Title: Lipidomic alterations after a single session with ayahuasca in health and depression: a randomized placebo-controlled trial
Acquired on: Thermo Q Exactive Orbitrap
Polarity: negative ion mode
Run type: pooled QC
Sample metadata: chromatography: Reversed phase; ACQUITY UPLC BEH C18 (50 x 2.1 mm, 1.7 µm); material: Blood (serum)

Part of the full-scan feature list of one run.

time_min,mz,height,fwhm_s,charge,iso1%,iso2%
13.37,525.9863,2.6e5,6,-,-,-
13.37,434.9809,2.5e5,6,-,-,-
13.37,340.9872,2.5e5,23,-,-,-
13.37,319.0336,2.3e5,12,-,-,-
13.37,756.9271,2.0e5,6,-,-,-
13.37,819.5952,2.0e5,9,-,-,-
13.38,183.0331,2.7e5,14,-,-,-
13.38,433.0189,2.7e5,7,-,-,-
13.38,750.9092,2.4e5,11,-,-,-
13.38,351.9512,2.2e5,15,-,-,-
13.38,401.2179,2.0e5,7,-,-,-
13.38,386.9827,1.8e5,9,-,-,-
13.38,529.0386,1.8e5,8,-,-,-
13.39,309.0318,3.9e5,29,-,-,-
13.39,688.9886,3.8e5,12,-,-,-
13.39,552.9703,3.7e5,12,-,-,-
13.39,510.9180,3.1e5,10,-,-,-
13.39,256.9459,2.7e5,12,-,-,-
13.39,836.9399,2.6e5,5,-,-,-
13.39,260.9459,2.1e5,9,-,-,-
13.39,452.9399,1.7e5,7,-,-,-
13.39,692.9981,1.6e5,8,-,-,-
13.40,434.9478,4.2e5,15,-,-,-
13.40,509.0052,3.4e5,11,-,-,-
13.40,189.9795,2.9e5,15,-,-,-
13.40,592.9193,2.7e5,11,-,-,-
13.40,196.9515,2.6e5,25,-,-,-
13.40,367.0289,1.9e5,12,-,-,-
13.42,188.9717,3.5e5,10,-,-,-
13.42,361.9895,3.4e5,14,-,-,-
13.42,492.9610,2.7e5,16,-,-,-
13.42,636.9747,2.6e5,12,-,-,-
13.42,682.0121,2.6e5,10,-,-,-
13.42,371.2075,2.6e5,15,-,-,-
13.42,352.9777,2.1e5,7,-,-,-
13.43,751.5688,4.0e5,5,-,-,-
13.43,498.9663,3.5e5,10,-,-,-
13.43,580.9697,3.3e5,14,-,-,-
13.43,560.9887,3.2e5,11,-,-,-
13.43,502.9881,3.2e5,10,-,-,-
13.43,738.9590,3.1e5,9,-,-,-
13.43,206.9804,3.1e5,13,-,-,-
13.43,510.9668,2.8e5,7,-,-,-
13.43,255.9487,2.7e5,7,-,-,-
13.43,301.0021,2.6e5,23,-,-,-
13.43,418.9695,2.6e5,5,-,-,-
13.43,509.2520,2.5e5,7,-,-,-
13.43,443.9817,1.7e5,10,-,-,-
13.44,472.9693,4.2e5,15,-,-,-
13.44,554.9719,4.0e5,15,-,-,-
13.44,427.0021,3.9e5,12,-,-,-
13.44,542.9917,3.4e5,13,-,-,-
13.44,462.9689,2.5e5,6,-,-,-
13.44,832.9123,2.4e5,12,-,-,-
13.44,763.0126,2.2e5,16,-,-,-
13.44,330.9472,1.5e5,3,-,-,-
13.45,590.9386,3.8e5,6,-,-,-
13.45,732.9432,3.6e5,10,-,-,-
13.45,610.9951,3.5e5,13,-,-,-
13.45,276.9312,3.1e5,9,-,-,-
13.45,617.9588,2.8e5,10,-,-,-
13.45,433.9536,2.2e5,5,-,-,-
13.45,352.9180,2.0e5,10,-,-,-
13.45,382.9818,1.8e5,7,-,-,-
13.45,640.9811,1.8e5,5,-,-,-
13.45,658.9557,1.8e5,5,-,-,-
13.46,428.9151,4.1e5,13,-,-,-
13.46,643.5540,3.7e5,11,-,-,-
13.46,363.0076,3.1e5,13,-,-,-
13.46,345.0346,3.0e5,13,-,-,-
13.46,209.9689,2.5e5,11,-,-,-
13.46,220.0107,2.5e5,20,-,-,-
13.46,357.1919,2.4e5,16,-,-,-
13.46,912.9218,1.9e5,8,-,-,-
13.48,670.5741,4.0e5,12,-,-,-
13.48,514.3042,3.6e5,7,-,-,-
13.48,830.9208,2.7e5,10,-,-,-
13.48,785.0071,2.6e5,15,-,-,-
13.48,189.0073,2.6e5,15,-,-,-
13.48,234.9756,2.5e5,26,-,-,-
13.48,409.1635,2.5e5,12,-,-,-
13.48,425.0403,2.5e5,17,-,-,-
13.48,584.9909,2.3e5,6,-,-,-
13.48,353.1372,2.0e5,10,-,-,-
13.49,221.9993,3.9e5,27,-,-,-
13.49,336.9664,3.2e5,19,-,-,-
13.49,583.0293,2.3e5,8,-,-,-
13.49,450.1980,2.2e5,13,-,-,-
13.49,733.9436,2.1e5,4,-,-,-
13.49,531.9444,2.0e5,7,-,-,-
13.49,494.2241,2.0e5,6,-,-,-
13.49,508.9370,1.9e5,7,-,-,-
13.49,397.1634,1.7e5,5,-,-,-
13.50,174.9924,4.2e5,14,-,-,-
13.50,814.9439,3.5e5,12,-,-,-
13.50,525.0184,2.6e5,10,-,-,-
13.50,535.9562,2.4e5,10,-,-,-
13.50,423.1790,2.3e5,14,-,-,-
13.50,194.9280,1.9e5,10,-,-,-
13.50,317.1971,1.8e5,5,-,-,-
13.50,296.0652,1.7e5,12,-,-,-
13.50,346.9962,1.7e5,5,-,-,-
13.50,630.9584,1.7e5,10,-,-,-
13.50,403.2335,1.5e5,12,-,-,-
13.50,517.3012,1.4e5,7,-,-,-
13.51,618.9771,3.2e5,18,-,-,-
13.51,572.9444,2.6e5,10,-,-,-
13.51,675.9952,2.5e5,13,-,-,-
13.51,389.1817,2.3e5,14,-,-,-
13.51,838.9982,1.9e5,7,-,-,-
13.51,860.9934,1.9e5,16,-,-,-
13.51,436.1824,1.7e5,10,-,-,-
13.51,122.0328,1.5e5,11,-,-,-
13.51,520.9965,1.5e5,4,-,-,-
13.53,376.9872,3.4e5,17,-,-,-
13.53,552.2658,2.7e5,8,-,-,-
13.53,421.0512,2.6e5,6,-,-,-
13.53,475.2550,2.3e5,4,-,-,-
13.53,327.1451,1.9e5,7,-,-,-
13.53,496.2401,1.7e5,10,-,-,-
13.53,465.2258,1.6e5,8,-,-,-
13.53,225.1135,1.5e5,18,-,-,-
13.54,478.2294,3.5e5,7,-,-,-
13.54,219.9990,2.8e5,23,-,-,-
13.54,473.2755,2.5e5,12,-,-,-
13.54,365.1369,2.3e5,9,-,-,-
13.54,401.2180,2.3e5,11,-,-,-
13.54,173.1182,2.1e5,6,-,-,-
13.54,411.1791,2.1e5,5,-,-,-
13.54,525.2467,2.0e5,11,-,-,-
13.54,343.1762,2.0e5,7,-,-,-
13.54,445.2440,2.0e5,11,-,-,-
13.55,197.9631,3.5e5,13,-,-,-
13.55,449.0980,2.3e5,10,-,-,-
13.55,379.9888,2.3e5,14,-,-,-
13.55,489.2704,2.1e5,13,-,-,-
13.55,331.1761,2.0e5,6,-,-,-
13.55,239.1288,1.9e5,18,-,-,-
13.55,403.1973,1.8e5,15,-,-,-
13.55,125.8995,1.6e5,4,-,-,-
13.56,431.2286,3.2e5,14,-,-,-
13.56,467.2051,2.9e5,7,-,-,-
13.56,753.5668,2.4e5,7,-,-,-
13.56,594.3127,2.4e5,9,-,-,-
13.56,534.9859,2.3e5,13,-,-,-
13.56,644.5581,2.0e5,7,-,-,-
13.56,465.1899,1.9e5,4,-,-,-
13.56,447.2602,1.5e5,6,-,-,-
13.56,481.2217,1.4e5,6,-,-,-
13.56,387.1664,1.4e5,5,-,-,-
13.56,188.0051,1.3e5,4,-,-,-
13.56,453.2251,9.5e4,6,-,-,-
13.57,157.0355,3.0e5,23,-,-,-
13.57,417.2495,1.7e5,10,-,-,-
13.57,676.9903,1.2e5,4,-,-,-
13.59,459.2600,2.3e5,19,-,-,-
13.59,306.0265,1.2e5,10,-,-,-
13.60,145.0870,2.3e5,4,-,-,-
13.60,141.0625,1.2e5,7,-,-,-
13.60,168.9993,1.1e5,7,-,-,-
13.61,243.1602,2.1e5,11,-,-,-
13.61,757.9986,1.1e5,7,-,-,-
13.62,285.9939,1.3e5,9,-,-,-
13.62,421.0509,1.2e5,7,-,-,-
13.64,319.0337,3.0e5,17,-,-,-
13.64,627.0178,1.6e5,7,-,-,-
13.64,475.2912,1.4e5,4,-,-,-
13.65,140.9732,1.5e5,4,-,-,-
13.65,197.1184,1.0e5,4,-,-,-
13.65,215.1651,9.8e4,6,-,-,-
13.66,264.9461,3.5e5,26,-,-,-
13.66,136.8630,3.5e5,13,-,-,-
13.66,347.1709,1.3e5,6,-,-,-
13.66,331.1762,1.2e5,7,-,-,-
13.66,345.2279,1.1e5,9,-,-,-
13.66,285.1345,1.1e5,13,-,-,-
13.66,361.2229,9.0e4,5,-,-,-
13.67,751.5675,1.6e5,5,-,-,-
13.67,429.2489,1.2e5,8,-,-,-
13.67,438.9681,1.2e5,6,-,-,-
13.67,142.0121,1.1e5,11,-,-,-
13.69,153.0920,1.6e5,15,-,-,-
13.69,141.0248,1.4e5,10,-,-,-
13.69,367.0290,1.4e5,6,-,-,-
13.69,475.2551,1.4e5,4,-,-,-
13.69,317.1968,1.3e5,7,-,-,-
13.69,167.0713,9.8e4,11,-,-,-
13.69,126.9871,9.1e4,4,-,-,-
13.70,247.0135,2.0e5,10,-,-,-
13.70,282.2522,8.7e4,6,-,-,-
13.71,141.0112,3.1e5,10,-,-,-
13.71,141.0123,2.4e5,7,-,-,-
13.71,171.0274,1.4e5,7,-,-,-
13.71,103.0400,1.0e5,8,-,-,-
13.71,382.9821,9.2e4,7,-,-,-
13.71,425.0534,7.2e4,9,-,-,-
13.72,174.0019,2.4e5,7,-,-,-
13.72,204.9933,1.7e5,6,-,-,-
13.72,171.0149,8.1e4,6,-,-,-
13.72,269.1760,6.8e4,4,-,-,-
13.73,125.9002,3.9e5,9,-,-,-
13.75,434.9197,2.6e5,6,-,-,-
13.75,440.9375,1.3e5,7,-,-,-
13.75,169.0506,8.5e4,11,-,-,-
13.76,352.9173,3.1e5,7,-,-,-
13.76,282.9481,2.4e5,4,-,-,-
13.76,146.9829,7.7e4,5,-,-,-
13.77,358.9345,3.2e5,5,-,-,-
13.77,516.9224,1.6e5,4,-,-,-
13.77,140.9731,1.2e5,4,-,-,-
13.77,178.9505,1.2e5,6,-,-,-
13.77,256.9456,1.1e5,7,-,-,-
13.77,260.9537,9.4e4,4,-,-,-
13.77,255.1606,8.9e4,4,-,-,-
13.78,178.9631,3.3e5,7,-,-,-
13.78,221.8003,1.6e5,10,-,-,-
13.78,141.0618,1.1e5,6,-,-,-
13.78,240.0590,1.0e5,5,-,-,-
13.78,363.2023,8.0e4,10,-,-,-
13.78,214.8329,7.7e4,5,-,-,-
13.78,336.9401,7.0e4,4,-,-,-
13.80,117.0193,3.1e5,6,-,-,-
13.80,519.2798,1.3e5,4,-,-,-
13.80,292.9053,8.2e4,4,-,-,-
13.80,197.0203,6.8e4,4,-,-,-
13.80,251.1484,6.6e4,13,-,-,-
13.81,225.7958,9.8e4,10,-,-,-
13.81,157.9941,8.1e4,10,-,-,-
13.83,212.8347,9.2e4,7,-,-,-
13.83,843.5943,6.6e4,10,-,-,-
13.85,361.1868,7.5e4,5,-,-,-
13.85,165.0556,6.8e4,8,-,-,-
13.86,339.3266,8.3e4,7,-,-,-
13.86,282.2520,8.3e4,7,-,-,-
13.87,311.2592,6.8e4,7,-,-,-
13.87,147.0662,6.5e4,6,-,-,-
13.88,434.9545,6.5e4,5,-,-,-
13.90,411.3480,8.1e4,8,-,-,-
13.92,386.9699,9.2e4,8,-,-,-
13.94,343.1765,7.0e4,4,-,-,-
